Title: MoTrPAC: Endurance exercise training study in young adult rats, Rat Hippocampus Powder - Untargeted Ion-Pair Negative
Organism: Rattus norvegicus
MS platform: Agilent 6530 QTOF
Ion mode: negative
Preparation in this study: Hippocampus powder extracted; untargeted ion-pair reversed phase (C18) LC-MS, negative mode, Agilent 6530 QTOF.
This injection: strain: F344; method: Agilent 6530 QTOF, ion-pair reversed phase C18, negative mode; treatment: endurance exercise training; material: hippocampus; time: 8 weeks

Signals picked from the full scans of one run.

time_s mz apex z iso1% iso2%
274 216.855 1.5e3 - - -
278 422.038 9.9e2 - - -
279 102.976 2.5e3 - - -
279 130.944 2.3e3 - - -
279 199.851 1.5e3 - - -
280 117.929 1.7e3 - - -
280 118.925 1.7e3 - - -
280 337.025 1.3e3 - - -
280 442.082 1.1e3 - - -
280 234.977 1.0e3 - - -
280 504.041 1.0e3 - - -
283 597.998 9.9e2 - - -
286 216.854 1.1e3 - - -
288 117.929 1.0e3 - - -
290 601.039 1.2e3 - - -
291 652.178 1.2e3 - - -
293 569.103 4.6e3 - - -
293 634.153 1.4e3 - - -
293 620.137 1.4e3 - - -
294 975.207 3.7e3 1 32 -
294 645.090 2.2e3 - - -
294 603.042 1.6e3 - - -
295 660.054 1.5e3 - - -
295 627.016 1.2e3 - - -
295 141.017 1.2e3 - - -
296 997.187 2.0e3 1 44 -
296 606.038 1.9e3 - - -
298 531.921 9.9e2 - - -
308 134.895 1.2e3 - - -
310 425.080 1.1e3 - - -
310 762.212 9.8e2 - - -
311 557.984 1.1e3 - - -
313 891.113 3.4e3 1 32 -
313 913.095 1.4e3 - - -
313 933.158 1.2e3 - - -
313 742.145 1.0e3 - - -
314 543.021 1.8e3 - - -
314 625.025 1.0e3 - - -
315 544.979 2.7e3 1 25 -
316 467.036 2.1e3 - - -
316 529.925 1.8e3 - - -
316 966.003 1.3e3 - - -
316 580.982 1.0e3 - - -
319 217.003 1.3e3 - - -
320 511.952 1.0e3 - - -
320 159.940 1.0e3 - - -
324 333.059 2.7e3 - - -
330 241.013 1.5e3 - - -
331 435.958 3.0e3 1 17 -
331 595.937 2.2e3 - - -
332 599.995 2.7e3 - - -
332 469.036 2.4e3 - - -
332 728.908 1.3e3 - - -
332 449.972 1.3e3 - - -
332 598.943 1.0e3 - - -
333 843.112 2.1e3 - - -
333 875.049 1.6e3 - - -
333 483.076 1.2e3 - - -
333 210.044 1.0e3 - - -
334 465.065 3.9e3 - - -
334 569.065 3.2e3 - - -
334 926.937 9.9e2 - - -
335 499.967 2.8e3 - - -
335 696.972 2.0e3 1 40 -
335 471.052 1.7e3 - - -
335 500.979 1.3e3 - - -
336 628.885 1.9e3 1 33 -
336 730.924 1.1e3 1 41 -
336 928.939 1.1e3 - - -
336 575.970 1.0e3 - - -
337 189.004 1.8e3 - - -
337 417.948 1.6e3 - - -
337 403.968 1.4e3 - - -
337 347.025 1.0e3 - - -
338 830.927 1.7e3 1 44 -
338 808.940 1.4e3 - - -
338 238.995 1.1e3 - - -
338 401.953 1.1e3 - - -
339 596.944 3.0e3 1 49 -
339 373.039 1.7e3 - - -
339 630.899 1.5e3 1 46 -
339 422.927 1.4e3 - - -
339 99.010 1.2e3 - - -
339 565.038 1.0e3 - - -
340 129.020 2.7e3 - - -
340 632.912 2.1e3 1 44 -
340 895.984 1.3e3 1 46 102
340 525.043 1.1e3 - - -
340 919.975 9.8e2 - - -
341 266.090 2.5e3 - - -
341 142.999 2.4e3 - - -
341 723.975 2.1e3 - - -
341 326.111 1.5e3 - - -
341 739.970 1.0e3 - - -
341 989.059 1.0e3 - - -
342 511.028 4.2e3 - - -
342 112.989 2.2e3 - - -
342 645.121 1.6e3 1 28 -
342 115.004 1.5e3 - - -
342 690.023 1.4e3 1 43 -
342 351.057 1.3e3 - - -
343 738.202 2.6e3 1 40 -
343 647.138 1.9e3 - - -
343 721.962 1.5e3 1 40 -
343 1109.308 1.5e3 1 56 -
343 471.104 1.1e3 - - -
343 815.042 9.9e2 - - -
344 462.034 1.1e3 - - -
345 380.030 3.5e3 1 34 -
345 59.015 1.4e3 - - -
346 516.008 1.3e3 - - -
350 367.052 1.7e3 - - -
350 196.028 1.2e3 - - -
352 522.106 3.1e3 - - -
352 1023.978 2.6e3 1 28 -
353 209.030 2.9e3 - - -
353 1135.334 2.1e3 1 45 -
353 535.027 1.8e3 1 49 -
353 948.288 1.7e3 - - -
353 484.131 1.6e3 - - -
353 965.998 1.1e3 - - -
354 147.030 2.7e3 - - -
354 87.009 2.7e3 - - -
354 429.058 2.5e3 - - -
354 102.976 2.1e3 - - -
354 421.074 1.6e3 - - -
354 738.166 1.5e3 - - -
354 59.015 1.3e3 - - -
355 401.058 1.1e3 - - -
356 722.989 4.6e3 1 25 -
356 504.053 3.4e3 - - -
356 820.965 2.9e3 - - -
356 602.029 1.6e3 - - -
356 897.984 1.3e3 - - -
356 625.012 1.0e3 - - -
357 541.789 2.5e3 - - -
357 443.813 2.4e3 - - -
357 444.821 1.8e3 - - -
357 1017.971 1.7e3 1 24 -
357 778.021 1.7e3 - - -
357 414.860 1.6e3 - - -
357 790.653 1.6e3 - - -
357 610.816 1.2e3 - - -
357 294.928 1.0e3 - - -
358 684.831 3.4e3 - - -
358 888.630 3.1e3 - - -
358 512.835 2.0e3 - - -
358 196.951 1.2e3 - - -
358 804.783 1.1e3 - - -
359 314.905 2.8e3 - - -
359 510.859 2.1e3 - - -
359 828.748 1.4e3 - - -
359 608.835 1.2e3 - - -
360 412.882 4.5e3 - - -
360 618.161 3.4e3 1 34 -
360 716.139 2.9e3 1 22 -
360 388.065 1.6e3 - - -
360 590.095 1.4e3 - - -
360 836.099 1.3e3 - - -
360 722.778 1.1e3 - - -
360 642.124 1.1e3 - - -
360 706.813 1.1e3 - - -
361 800.003 1.8e3 - - -
361 216.929 1.2e3 - - -
362 630.818 4.6e3 - - -
362 428.848 1.8e3 - - -
362 848.752 1.4e3 - - -
362 956.679 1.2e3 - - -
363 957.970 4.6e3 - - -
363 526.824 4.6e3 - - -
363 842.737 4.2e3 - - -
363 532.841 3.9e3 - - -
363 728.795 2.4e3 - - -
363 434.864 2.0e3 - - -
363 858.704 1.2e3 - - -
364 646.783 2.7e3 - - -
364 750.776 1.8e3 - - -
365 611.145 1.1e3 - - -
366 962.694 1.6e3 - - -
366 652.802 1.2e3 - - -
367 864.720 1.8e3 - - -
367 554.824 1.0e3 - - -
368 766.743 1.1e3 - - -
369 135.895 2.2e3 - - -
370 136.892 4.4e3 - - -
370 906.814 1.2e3 - - -
371 694.895 2.7e3 - - -
371 808.836 1.6e3 - - -
371 688.877 1.6e3 - - -
371 814.853 1.5e3 - - -
371 954.924 1.2e3 - - -
371 786.853 1.0e3 - - -
372 476.958 2.8e3 - - -
372 574.934 2.1e3 - - -
372 596.916 1.7e3 - - -
372 948.903 1.0e3 - - -
372 716.875 9.9e2 - - -
373 1018.999 4.0e3 1 27 -
373 736.986 3.9e3 1 17 -
373 856.947 3.2e3 1 21 -
